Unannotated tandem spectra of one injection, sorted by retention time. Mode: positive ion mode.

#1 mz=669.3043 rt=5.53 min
data <- data.frame(mz = c(281.1647, 252.1381, 264.1379, 238.1220, 323.1756, 281.1351, 239.1304, 642.3439, 507.3165, 342.0040, 500.0566, 66.0004, 74.9267, 98.0275, 53.9023),
  height = c(100, 98, 40, 37, 36, 8, 8, 8, 7, 7, 6, 6, 5, 5, 5))

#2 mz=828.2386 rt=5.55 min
data <- data.frame(mz = c(207.0650, 298.0742, 175.0391, 252.0682, 228.0313, 351.1061, 369.1196),
  height = c(100, 34, 11, 7, 5, 5, 4))

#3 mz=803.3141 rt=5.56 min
data <- data.frame(mz = c(285.1231, 204.0661, 303.1339, 429.1662, 447.1764, 283.1084, 255.1120, 427.1465, 325.1161, 301.1174, 357.1433, 243.1138, 248.1147, 564.4951, 166.0864, 344.1608, 338.3605, 104.1134, 151.9713, 136.0759),
  height = c(100, 17, 11, 10, 9, 9, 9, 8, 7, 7, 7, 6, 5, 5, 5, 5, 5, 4, 4, 4))

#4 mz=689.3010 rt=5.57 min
data <- data.frame(mz = c(281.1646, 329.1857, 226.1223, 267.1491, 311.1744, 252.1387, 200.1073, 264.1378, 409.1425, 238.1217, 293.1635),
  height = c(100, 51, 33, 13, 9, 7, 5, 4, 3, 3, 2))

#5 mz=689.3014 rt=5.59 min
data <- data.frame(mz = c(281.1649, 329.1866, 226.1220, 267.1486, 252.1394, 311.1742, 264.1382, 451.7898, 296.1686, 71.9937),
  height = c(100, 41, 32, 11, 7, 6, 5, 5, 5, 4))

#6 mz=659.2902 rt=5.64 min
data <- data.frame(mz = c(281.1645, 299.1755, 251.1542, 196.1121, 329.1852, 226.1227, 252.1377, 237.1394, 379.1337, 264.1389, 267.1505, 263.1578, 170.0978, 263.0443),
  height = c(100, 44, 36, 21, 17, 11, 9, 8, 5, 5, 4, 2, 2, 2))

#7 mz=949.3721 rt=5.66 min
data <- data.frame(mz = c(755.2913, 917.3452, 602.2114, 737.2817, 713.2817, 764.2683, 899.3361, 325.1188, 719.2678, 395.1589, 590.2131, 584.2062, 269.1281, 949.3702, 881.3198, 166.0862, 727.2985, 746.2583, 413.1704, 889.3431, 711.3013, 337.0927, 554.1911, 431.1795, 728.2412, 709.2823, 297.1228, 875.3242),
  height = c(100, 90, 30, 18, 17, 16, 15, 14, 12, 12, 11, 10, 9, 9, 9, 8, 8, 8, 7, 7, 6, 6, 6, 6, 6, 5, 5, 5))

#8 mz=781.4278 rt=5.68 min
data <- data.frame(mz = c(781.4264, 460.3055, 160.0756, 622.3556, 584.0565, 342.1211, 542.3408, 339.1164, 79.9843),
  height = c(100, 71, 44, 19, 5, 5, 5, 5, 4))

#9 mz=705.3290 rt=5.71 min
data <- data.frame(mz = c(224.1279, 705.3246, 247.1227, 192.1014, 337.1432, 264.0179, 536.1368, 209.1499, 541.0757, 184.1212, 404.0847, 172.2010, 629.2441, 107.0191),
  height = c(100, 86, 42, 12, 8, 7, 7, 6, 6, 6, 6, 6, 6, 5))

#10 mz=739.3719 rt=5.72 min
data <- data.frame(mz = c(293.1645, 224.1275, 110.0969, 271.1806, 739.3663, 451.1859, 295.1794, 459.2149, 387.1685, 132.1551, 307.1419, 726.9163, 457.2117, 344.7107, 132.9236),
  height = c(100, 18, 15, 11, 7, 7, 6, 6, 6, 5, 5, 4, 4, 4, 4))

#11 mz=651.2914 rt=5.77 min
data <- data.frame(mz = c(651.2887, 395.1953, 455.2168, 633.2781, 353.1456, 258.2729, 150.9434, 613.1920, 185.1048, 548.8331, 108.0402, 92.0044, 340.6676),
  height = c(100, 27, 13, 5, 5, 5, 4, 4, 4, 4, 4, 4, 3))

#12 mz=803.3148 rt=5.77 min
data <- data.frame(mz = c(285.1230, 283.1075, 204.0656, 325.1188, 255.1129, 166.0862, 303.1339, 771.2845, 427.1497, 429.1671, 301.1182, 357.1426, 447.1765, 411.1552, 243.1122, 307.1049, 588.1966, 343.1292, 735.2622, 444.1555, 600.1886, 753.2629, 297.1225, 445.1617, 341.1497, 136.0755, 204.0824, 456.1549),
  height = c(100, 18, 17, 13, 12, 12, 9, 8, 8, 7, 7, 6, 6, 6, 5, 5, 5, 5, 5, 5, 4, 4, 4, 4, 4, 4, 4, 3))

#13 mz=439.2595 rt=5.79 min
data <- data.frame(mz = c(337.1903, 439.2579, 337.1192, 421.1752, 383.1240, 365.1136, 305.1649, 291.1130, 275.1173),
  height = c(100, 85, 50, 14, 5, 4, 3, 3, 3))

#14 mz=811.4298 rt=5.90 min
data <- data.frame(mz = c(293.1647, 311.1757, 395.1603, 238.1221, 267.1482, 427.1868, 224.1071, 150.0918, 250.1218, 294.1476, 268.1317, 256.1337, 300.1728, 139.0029, 61.0073, 60.0867),
  height = c(100, 77, 22, 19, 19, 10, 10, 7, 6, 6, 5, 4, 4, 3, 3, 3))

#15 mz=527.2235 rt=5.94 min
data <- data.frame(mz = c(527.2205, 265.0810, 337.1865, 427.1341, 337.1499, 146.9821, 313.7832, 442.2426, 260.9395, 380.9858, 327.7411, 375.6993),
  height = c(100, 26, 10, 10, 10, 7, 6, 5, 5, 5, 5, 5))

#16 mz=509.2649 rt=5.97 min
data <- data.frame(mz = c(509.2647, 491.2539, 272.1642, 477.2354, 220.0964, 337.1930, 306.9846),
  height = c(100, 48, 13, 7, 4, 3, 1))

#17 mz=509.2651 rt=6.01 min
data <- data.frame(mz = c(509.2638, 272.1643, 477.2361, 491.2531, 220.0970, 337.1584, 355.2024, 337.1924, 136.1122, 160.9203),
  height = c(100, 95, 31, 30, 21, 8, 8, 6, 5, 4))

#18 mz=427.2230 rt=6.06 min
data <- data.frame(mz = c(427.2191, 353.1855, 344.1495, 273.1589, 337.1627, 312.1210, 277.1331, 222.1105, 230.1189, 337.1259, 218.0801, 302.7640, 59.9332, 53.0659, 55.9202),
  height = c(100, 35, 16, 5, 4, 4, 3, 3, 3, 3, 2, 2, 2, 2, 2))

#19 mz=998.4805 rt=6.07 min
data <- data.frame(mz = c(621.3265, 269.1753, 427.1944, 639.3360, 335.1503, 325.1640, 207.1381, 703.3660, 539.4693, 307.1538, 181.8575, 540.1439, 552.4332, 149.1324, 105.8633),
  height = c(100, 63, 57, 24, 8, 7, 7, 7, 7, 7, 6, 6, 6, 5, 5))

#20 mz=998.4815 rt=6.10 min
data <- data.frame(mz = c(621.3272, 427.1968, 269.1747, 639.3393, 325.1626, 149.1329, 222.1483, 307.1550, 762.5618, 753.8480, 550.0535, 81.0703, 209.8361, 146.0029, 110.9585, 151.9054, 136.0807, 195.1379, 74.8916),
  height = c(100, 60, 47, 14, 8, 7, 6, 6, 6, 6, 5, 5, 5, 5, 5, 4, 4, 4, 4))

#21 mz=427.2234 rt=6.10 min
data <- data.frame(mz = c(427.2184, 344.1480, 353.1882, 312.1244, 337.1370, 337.1734, 165.0911, 273.1601, 204.1020, 229.1892, 184.9264, 137.9178, 150.8976, 235.0629, 210.1123, 81.0707),
  height = c(100, 19, 12, 6, 4, 3, 3, 3, 3, 2, 2, 2, 2, 2, 2, 2))

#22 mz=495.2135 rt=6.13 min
data <- data.frame(mz = c(495.2117, 267.1491, 407.1236, 389.1136, 363.1335, 291.1490, 320.1885, 252.1375, 451.1867, 421.1402, 167.0701, 305.1647, 361.1179, 238.1216, 379.1270, 406.1194, 395.1605, 424.2637, 321.1958, 463.1849, 267.2914, 246.3083, 250.1218),
  height = c(100, 22, 18, 13, 9, 9, 8, 5, 5, 4, 4, 3, 3, 3, 3, 3, 2, 2, 2, 2, 2, 2, 2))

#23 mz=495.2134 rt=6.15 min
data <- data.frame(mz = c(495.2121, 407.1225, 389.1135, 267.1485, 363.1345, 320.1888, 361.1167, 421.1371, 463.1846, 291.1485, 451.1862, 393.1420, 406.1151, 395.1607, 245.8841, 72.0181, 62.9964, 76.1054),
  height = c(100, 33, 25, 17, 11, 7, 7, 7, 6, 6, 5, 4, 4, 4, 3, 3, 3, 3))

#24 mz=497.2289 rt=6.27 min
data <- data.frame(mz = c(453.1943, 423.1535, 391.1236, 409.1306, 379.1287, 381.1391, 397.1721, 395.1554, 437.2030, 365.1400, 302.1719, 380.1302, 465.1960, 337.1497, 363.1316, 452.1837, 408.1262, 320.7975, 364.1390, 335.1366, 451.1799, 385.8261, 277.9590),
  height = c(100, 58, 37, 33, 30, 28, 25, 22, 21, 14, 14, 12, 11, 11, 10, 10, 10, 7, 7, 6, 6, 6, 5))

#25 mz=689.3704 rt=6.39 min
data <- data.frame(mz = c(689.3707, 305.1654, 337.1774, 397.2123, 337.1403, 279.1490, 301.7861, 645.9802, 296.8009, 337.2405, 69.9782),
  height = c(100, 32, 10, 10, 9, 8, 5, 5, 5, 4, 4))

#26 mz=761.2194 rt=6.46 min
data <- data.frame(mz = c(207.0650, 393.1069, 375.0970, 184.0732, 175.0389, 323.0677, 555.1613, 761.2124, 357.0888, 351.1075, 369.1197, 660.4083, 572.4738, 331.1081, 329.0947, 349.1187, 159.2067, 722.7375, 411.0141, 166.0293, 122.1541, 159.8239),
  height = c(100, 47, 37, 15, 14, 8, 8, 7, 6, 5, 5, 4, 3, 3, 3, 3, 3, 2, 2, 2, 2, 2))

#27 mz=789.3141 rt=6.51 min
data <- data.frame(mz = c(465.2017, 789.3102, 701.3329, 421.2130, 325.1186, 757.2846, 281.1280, 419.1945, 713.2990, 669.3146),
  height = c(100, 55, 30, 15, 13, 9, 8, 8, 5, 4))

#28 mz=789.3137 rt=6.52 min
data <- data.frame(mz = c(465.2018, 789.3116, 701.3317, 421.2120, 325.1177, 757.2885, 713.2959, 669.3109, 281.1277, 419.1978, 363.1691, 545.2308, 745.3307, 685.2941, 279.1140, 414.8961, 581.0826),
  height = c(100, 62, 16, 14, 12, 9, 8, 6, 4, 4, 4, 3, 2, 2, 2, 2, 2))

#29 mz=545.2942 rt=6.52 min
data <- data.frame(mz = c(170.1176, 398.1807, 371.2322, 344.1342, 214.1227, 167.0699, 229.0712, 442.1845, 317.1834, 370.1471, 104.9405, 171.8602, 89.0385, 75.9087),
  height = c(100, 85, 45, 41, 33, 24, 16, 14, 12, 11, 9, 9, 8, 8))

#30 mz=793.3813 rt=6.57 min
data <- data.frame(mz = c(793.3787, 180.1015, 457.1969, 185.1075, 170.0966, 213.1387, 218.0814, 372.1824, 265.1704, 439.1864, 222.1280, 58.0660, 319.1660, 595.2706, 541.2242, 349.1897, 223.1772, 441.2047, 529.2029, 252.1228, 87.9151, 208.1134, 70.9421),
  height = c(100, 16, 13, 13, 12, 12, 11, 10, 9, 8, 7, 6, 6, 5, 5, 4, 3, 3, 3, 3, 3, 3, 2))

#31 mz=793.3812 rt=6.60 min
data <- data.frame(mz = c(793.3788, 185.1079, 457.1959, 180.1019, 213.1385, 170.0963, 218.0813, 265.1703, 222.1277, 439.1852, 372.1794, 208.0603, 177.0912, 595.2609, 247.1072, 624.3817, 370.1618, 462.3899, 350.1360),
  height = c(100, 18, 17, 15, 15, 13, 12, 11, 10, 7, 7, 6, 6, 6, 5, 5, 5, 5, 5))

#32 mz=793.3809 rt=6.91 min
data <- data.frame(mz = c(793.3798, 265.1692, 457.1965, 222.1286, 170.0959, 185.1070, 372.1801, 439.1852, 139.8297, 643.9474, 370.1674, 614.9644, 218.0810, 190.8003, 87.0298),
  height = c(100, 17, 15, 13, 10, 9, 9, 8, 7, 7, 7, 6, 6, 5, 5))

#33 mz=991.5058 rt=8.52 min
data <- data.frame(mz = c(333.1507, 551.2293, 334.1535, 407.1880, 332.1420, 667.3961, 335.2583, 331.1330, 389.1702),
  height = c(100, 14, 11, 9, 4, 4, 3, 3, 2))

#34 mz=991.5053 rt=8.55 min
data <- data.frame(mz = c(333.1506, 334.1531, 551.2304, 407.1865, 332.1436, 335.2593, 642.7595, 246.7717, 876.4613, 82.8776, 291.0140, 75.0556, 223.2649, 82.0791),
  height = c(100, 12, 11, 9, 6, 4, 3, 2, 2, 2, 2, 2, 2, 2))

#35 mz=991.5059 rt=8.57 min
data <- data.frame(mz = c(333.1506, 551.2319, 334.1555, 407.1876, 332.1435, 615.7899, 464.5312, 203.0037),
  height = c(100, 11, 11, 8, 5, 4, 4, 3))

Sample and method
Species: Ochrosia elliptica
MS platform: Orbitrap Fusion
Run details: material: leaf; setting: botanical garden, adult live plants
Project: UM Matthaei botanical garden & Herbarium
